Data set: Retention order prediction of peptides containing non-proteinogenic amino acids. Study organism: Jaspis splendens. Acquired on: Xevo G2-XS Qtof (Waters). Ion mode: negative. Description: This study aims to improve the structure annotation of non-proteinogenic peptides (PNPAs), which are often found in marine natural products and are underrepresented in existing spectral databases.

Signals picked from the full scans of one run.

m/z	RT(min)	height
785.457	9.38	4.4e2
100.930	9.38	3.0e2
809.464	9.38	4.2e2
199.807	9.38	3.5e2
766.486	9.38	3.1e2
813.513	9.39	5.8e2
199.802	9.39	2.8e2
277.144	9.39	3.5e2
325.179	9.39	2.7e2
339.196	9.39	2.8e2
802.490	9.39	2.8e2
311.171	9.40	5.9e2
195.810	9.40	3.8e2
588.404	9.41	3.1e2
325.183	9.41	3.0e2
267.135	9.41	3.0e2
195.814	9.41	3.7e2
810.486	9.41	5.3e2
197.809	9.42	4.0e2
775.399	9.42	3.2e2
779.417	9.42	2.8e2
763.465	9.42	3.0e2
883.412	9.43	6.0e2
325.189	9.43	3.0e2
739.422	9.43	5.6e2
810.476	9.43	4.7e2
787.453	9.43	5.0e2
885.435	9.43	2.9e2
779.419	9.43	4.1e2
1532.973	9.43	4.0e2
775.412	9.43	3.6e2
197.804	9.44	3.1e2
819.448	9.44	3.3e2
1569.936	9.44	3.4e2
199.804	9.44	3.2e2
865.412	9.44	3.1e2
1505.937	9.44	3.0e2
815.533	9.45	2.9e2
325.183	9.45	2.6e2
1031.615	9.45	4.9e2
266.130	9.45	5.1e2
828.484	9.45	4.2e2
869.421	9.45	3.1e2
865.424	9.45	3.0e2
746.424	9.45	3.0e2
809.488	9.46	5.5e2
906.410	9.46	3.6e2
1570.945	9.46	3.7e2
1580.969	9.46	3.6e2
740.431	9.46	3.6e2
1568.926	9.46	5.2e2
1032.616	9.46	4.2e2
811.581	9.46	2.9e2
827.497	9.46	2.8e2
745.402	9.46	4.5e2
745.410	9.47	4.8e2
867.420	9.47	3.9e2
828.477	9.47	3.2e2
914.415	9.47	3.4e2
915.419	9.47	3.4e2
485.280	9.47	3.1e2
811.410	9.47	2.9e2
913.420	9.47	5.8e2
1506.951	9.47	3.6e2
810.483	9.48	3.7e2
865.409	9.48	2.7e2
1570.954	9.48	5.3e2
819.445	9.48	4.7e2
865.426	9.48	2.9e2
311.170	9.48	4.1e2
815.506	9.48	4.6e2
827.498	9.48	4.2e2
265.132	9.49	4.5e2
775.410	9.49	3.2e2
1551.923	9.49	4.9e2
1031.613	9.49	3.6e2
134.895	9.49	3.3e2
914.434	9.49	4.0e2
827.471	9.49	4.3e2
857.490	9.49	3.5e2
325.187	9.49	3.5e2
780.420	9.50	4.6e2
906.418	9.50	3.1e2
1582.019	9.50	2.7e2
787.447	9.50	4.9e2
1571.962	9.50	3.4e2
913.407	9.50	6.3e2
779.425	9.50	5.8e2
857.366	9.50	3.7e2
1650.942	9.50	2.9e2
1535.983	9.50	4.1e2
865.396	9.51	2.7e2
1505.956	9.51	4.9e2
819.462	9.51	3.3e2
768.488	9.51	3.1e2
740.436	9.51	3.7e2
1551.949	9.51	6.3e2
1649.942	9.51	4.5e2
740.450	9.51	3.9e2
99.925	9.51	3.3e2
116.936	9.51	5.0e2
915.419	9.51	3.6e2
1506.971	9.51	3.4e2
885.413	9.51	4.0e2
1582.002	9.51	3.9e2
788.452	9.51	3.4e2
1553.934	9.51	2.9e2
787.468	9.52	2.8e2
809.477	9.52	2.7e2
134.896	9.52	3.4e2
746.411	9.52	3.4e2
815.506	9.52	6.0e2
819.446	9.52	3.3e2
906.415	9.53	5.0e2
485.286	9.53	3.7e2
805.476	9.53	3.8e2
265.128	9.53	3.4e2
1650.921	9.53	3.4e2
1506.947	9.53	5.6e2
780.422	9.53	4.2e2
1551.923	9.53	5.6e2
805.460	9.53	4.6e2
914.424	9.53	4.5e2
1581.996	9.53	4.5e2
867.409	9.53	4.4e2
1650.894	9.53	3.9e2
1553.926	9.53	3.3e2
819.437	9.53	3.2e2
828.470	9.53	2.9e2
1507.946	9.54	4.5e2
829.487	9.54	3.7e2
745.399	9.54	3.5e2
775.408	9.54	2.9e2
1505.943	9.54	4.4e2
1571.981	9.54	4.0e2
906.404	9.54	3.1e2
117.935	9.54	2.7e2
815.517	9.54	4.3e2
740.430	9.54	3.8e2
773.409	9.55	2.7e2
787.453	9.55	6.2e2
1552.908	9.55	3.8e2
1536.003	9.55	3.7e2
1553.956	9.55	3.6e2
1506.914	9.55	5.5e2
1651.919	9.55	2.7e2
99.925	9.55	3.1e2
868.418	9.55	2.6e2
1552.943	9.55	6.2e2
740.440	9.55	4.7e2
1649.938	9.55	3.5e2
915.416	9.56	5.3e2
811.426	9.56	3.4e2
1551.930	9.56	6.2e2
867.422	9.56	4.6e2
788.459	9.56	3.0e2
775.407	9.56	4.2e2
865.405	9.56	5.0e2
768.510	9.56	3.0e2
768.497	9.57	5.7e2
144.923	9.57	2.9e2
745.402	9.57	4.6e2
1649.904	9.57	4.0e2
819.452	9.57	5.3e2
828.490	9.57	4.8e2
815.495	9.57	5.8e2
906.430	9.57	4.4e2
134.898	9.57	2.9e2
779.419	9.58	4.1e2
1551.957	9.58	4.6e2
311.170	9.58	4.5e2
914.410	9.58	3.7e2
805.454	9.58	3.5e2
1506.931	9.58	5.6e2
829.497	9.58	4.5e2
325.190	9.58	3.1e2
815.523	9.58	2.8e2
115.921	9.58	2.6e2
745.415	9.58	6.5e2
867.405	9.58	5.2e2
1581.995	9.58	4.8e2
1649.927	9.58	3.0e2
1465.889	9.58	2.7e2
907.433	9.59	3.2e2
857.493	9.59	3.2e2
857.546	9.59	2.8e2
1553.940	9.59	2.7e2
745.394	9.59	4.1e2
915.436	9.59	2.9e2
1650.875	9.59	2.8e2
1634.902	9.59	2.7e2
915.419	9.60	4.4e2
773.402	9.60	2.9e2
117.926	9.60	2.6e2
1650.914	9.60	6.0e2
867.406	9.60	4.7e2
914.414	9.60	4.3e2
100.939	9.60	2.7e2
1551.942	9.60	4.9e2
787.452	9.60	5.7e2
